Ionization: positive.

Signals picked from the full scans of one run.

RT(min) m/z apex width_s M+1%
16.96 335.253 5.8e2 8 -
16.96 790.543 3.4e2 6 -
16.99 568.442 2.5e2 6 25
16.99 336.258 1.7e2 6 -
17.00 585.442 5.1e3 7 47
17.00 307.222 5.4e2 7 22
17.00 853.401 3.5e2 8 48
17.00 792.558 3.4e2 7 48
17.00 788.526 2.1e2 6 49
17.00 791.547 1.9e2 6 -
17.01 338.334 1.6e3 4 31
17.02 764.527 2.1e3 5 50
17.02 769.485 4.1e2 5 48
17.03 738.476 2.1e2 4 50
17.11 956.617 1.7e2 18 -
17.13 613.479 1.3e3 15 46
17.14 955.617 4.6e2 21 -
17.16 101.067 6.4e2 38 -
17.16 557.598 4.8e2 4 39
17.16 575.608 3.4e2 4 52
17.16 608.293 2.9e2 17 -
17.17 959.570 2.2e2 15 58
17.18 954.613 8.1e2 21 -
17.27 149.930 3.6e2 47 4
17.37 147.930 3.4e2 47 4
17.44 766.544 8.7e2 4 48
17.45 587.463 8.1e2 4 44
17.49 883.435 2.8e2 4 48
17.49 881.433 2.3e2 4 52
17.50 613.477 2.5e3 4 44
17.50 792.559 1.4e3 5 47
17.50 797.516 2.3e2 5 60
17.50 595.470 2.0e2 5 47
17.50 335.254 4.5e2 5 29
17.59 102.126 4.3e2 5 16
17.80 960.565 4.5e3 2 59
17.80 933.523 1.2e3 2 -
17.80 754.538 1.2e3 2 46
17.80 853.454 1.1e3 2 -
17.80 939.596 6.5e2 2 -
17.80 894.487 4.4e2 2 -
17.80 907.461 2.6e2 3 -
17.81 975.538 2.4e3 2 54
17.81 780.548 1.8e3 3 -
17.81 756.549 9.6e2 2 47
17.81 732.558 9.6e2 2 -
17.81 758.561 7.5e2 2 43
17.81 613.477 7.2e2 4 44
17.81 750.504 7.1e2 2 -
17.81 954.607 5.6e2 2 -
17.81 935.539 3.8e2 3 -
17.81 834.486 2.7e2 3 -
17.81 969.618 2.7e2 2 -
17.81 965.529 2.6e2 2 108
17.81 967.512 2.5e2 3 -
17.81 771.514 2.0e2 3 -
17.81 116.956 2.0e2 3 -
17.81 845.398 1.7e2 2 -
17.82 143.952 1.2e3 2 -
17.82 497.244 1.1e3 3 60
17.82 184.980 1.0e3 4 -
17.82 291.884 8.1e2 2 -
17.82 145.953 7.9e2 3 -
17.82 115.962 7.7e2 8 -
17.82 498.243 7.3e2 3 61
17.82 250.858 7.2e2 2 -
17.82 252.855 6.6e2 3 -
17.82 293.881 6.1e2 2 -
17.82 1039.510 6.0e2 2 64
17.82 659.358 6.0e2 3 38
17.82 186.979 5.6e2 3 14
17.82 101.965 5.5e2 3 -
17.82 117.960 4.8e2 4 -
17.82 142.990 3.6e2 3 -
17.82 114.958 2.7e2 4 -
17.82 101.507 2.7e2 5 -
17.82 295.879 2.5e2 2 -
17.82 133.976 2.4e2 3 -
17.82 335.149 2.3e2 4 -
17.82 548.207 2.1e2 2 -
17.82 875.432 2.0e2 3 -
17.82 100.961 2.0e2 4 -
17.82 274.895 1.9e2 5 -
17.82 394.733 1.9e2 3 -
17.83 100.505 1.1e3 6 -
17.83 111.017 6.7e2 4 -
17.83 139.986 6.3e2 5 -
17.83 138.976 5.2e2 5 -
17.83 112.016 3.4e2 4 -
17.83 101.010 2.2e2 4 -
17.83 103.961 1.9e2 5 -
17.83 100.012 2.3e2 7 -
17.83 223.986 1.7e2 6 -
17.85 182.961 4.9e2 5 19
17.85 154.967 4.1e2 9 -
17.85 125.966 2.7e2 8 -
17.85 178.991 1.9e2 7 -
17.86 137.965 2.7e2 8 -
17.86 108.963 1.7e2 9 -
17.88 131.930 4.1e2 3 -
17.88 174.955 2.8e2 3 -
17.88 135.928 1.7e2 2 -
17.89 172.958 2.0e2 4 -
17.94 114.963 2.0e2 26 -
17.98 182.977 3.3e2 9 -
17.98 142.962 1.8e2 42 -
17.99 111.970 1.7e2 22 -
18.00 113.958 9.3e2 30 -
18.02 246.859 4.8e2 16 -
18.03 258.880 2.2e2 9 -
18.05 130.967 1.9e2 24 -
18.05 158.960 5.3e2 36 -
18.05 287.885 3.6e2 20 14
18.07 182.981 2.3e2 7 -
18.11 259.855 2.1e2 15 -
18.13 186.958 2.4e2 21 14
18.34 186.960 2.5e2 15 -
